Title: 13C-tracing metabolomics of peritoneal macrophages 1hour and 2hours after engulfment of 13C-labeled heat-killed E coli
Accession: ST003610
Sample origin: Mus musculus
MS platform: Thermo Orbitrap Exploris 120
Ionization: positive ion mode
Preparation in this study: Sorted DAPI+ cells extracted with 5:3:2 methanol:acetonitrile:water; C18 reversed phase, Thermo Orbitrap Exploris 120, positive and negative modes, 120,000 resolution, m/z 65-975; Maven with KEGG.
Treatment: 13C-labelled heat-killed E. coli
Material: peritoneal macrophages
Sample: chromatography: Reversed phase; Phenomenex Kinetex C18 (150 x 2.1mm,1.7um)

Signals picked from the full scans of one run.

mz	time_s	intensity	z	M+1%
167.107	114	6.0e4	-	-
91.009	114	5.3e4	-	-
92.504	114	4.4e4	-	-
181.014	114	3.7e4	-	-
110.522	114	6.4e5	-	-
390.285	114	1.2e5	-	-
100.014	114	1.0e5	-	-
107.071	114	9.1e4	-	-
302.305	114	7.4e4	-	-
483.364	114	4.0e4	-	-
360.275	114	4.0e4	-	-
296.230	114	3.7e4	-	-
367.209	114	5.9e5	1	20
109.023	114	4.3e5	-	-
174.957	114	2.0e5	-	-
207.159	114	1.1e5	-	-
229.141	114	1.0e5	-	-
346.231	114	6.7e4	-	-
411.304	114	6.4e4	-	-
221.190	114	5.0e4	-	-
279.019	114	4.7e4	-	-
171.101	114	3.7e4	-	-
113.017	114	4.6e5	-	-
327.217	114	4.1e5	1	21
130.522	114	2.2e5	-	-
213.185	114	1.3e5	-	-
511.303	114	1.0e5	-	-
251.161	114	5.9e4	-	-
143.959	114	5.7e4	-	-
179.106	114	4.8e4	-	-
243.195	114	4.4e4	-	-
815.562	114	4.0e4	-	-
178.949	114	4.0e4	-	-
249.957	114	3.6e4	-	-
156.991	115	5.1e5	-	-
186.981	115	2.8e5	-	-
111.519	115	2.5e5	-	-
349.259	115	1.8e5	1	19
371.240	115	1.3e5	1	17
310.162	115	9.8e4	2	39
183.138	115	6.7e4	-	-
176.952	115	5.9e4	-	-
253.177	115	5.4e4	-	-
143.107	115	4.4e4	-	-
223.130	115	4.3e4	-	-
142.991	115	3.7e4	-	-
139.988	115	4.3e5	-	-
232.137	115	1.4e5	-	-
183.078	115	1.2e5	-	-
233.078	115	8.6e4	-	-
353.145	115	6.6e4	-	-
268.063	115	4.9e4	-	-
400.265	115	3.7e4	-	-
269.211	115	5.9e4	-	-
318.191	115	4.7e4	-	-
331.676	115	4.5e4	-	-
335.106	116	6.8e4	-	-
113.519	116	4.9e4	-	-
222.146	116	4.1e4	-	-
132.531	116	3.7e5	-	-
141.983	116	1.8e5	-	-
323.147	116	5.2e4	-	-
200.164	116	4.9e4	-	-
90.507	116	7.8e5	-	-
482.361	116	1.4e5	-	-
295.151	116	7.3e4	-	-
110.023	116	5.9e4	-	-
311.162	116	4.7e4	-	-
423.236	116	4.3e4	-	-
111.522	116	7.2e5	-	-
226.180	116	5.0e5	1	12
244.191	116	4.2e5	1	17
266.173	116	2.4e5	-	-
399.764	116	9.2e4	-	-
135.081	116	5.4e4	-	-
426.218	116	4.9e4	-	-
389.251	116	4.4e4	-	-
326.937	116	4.1e4	-	-
167.986	116	3.6e4	-	-
384.296	116	3.6e4	-	-
229.216	116	3.6e4	-	-
184.986	117	7.1e5	-	-
112.520	117	2.9e5	-	-
114.017	117	1.3e5	-	-
175.169	117	1.2e5	-	-
132.035	117	1.1e5	-	-
290.269	117	9.2e4	-	-
120.026	117	9.0e4	-	-
367.173	117	7.3e4	-	-
230.106	117	7.3e4	-	-
301.285	117	6.4e4	-	-
157.159	117	5.4e4	-	-
215.983	117	4.8e4	-	-
221.115	117	4.7e4	-	-
493.293	117	4.6e4	-	-
316.285	117	4.1e4	-	-
143.981	117	3.6e4	-	-
405.285	117	9.3e5	1	23
450.343	117	3.0e5	1	26
230.248	117	2.7e5	1	17
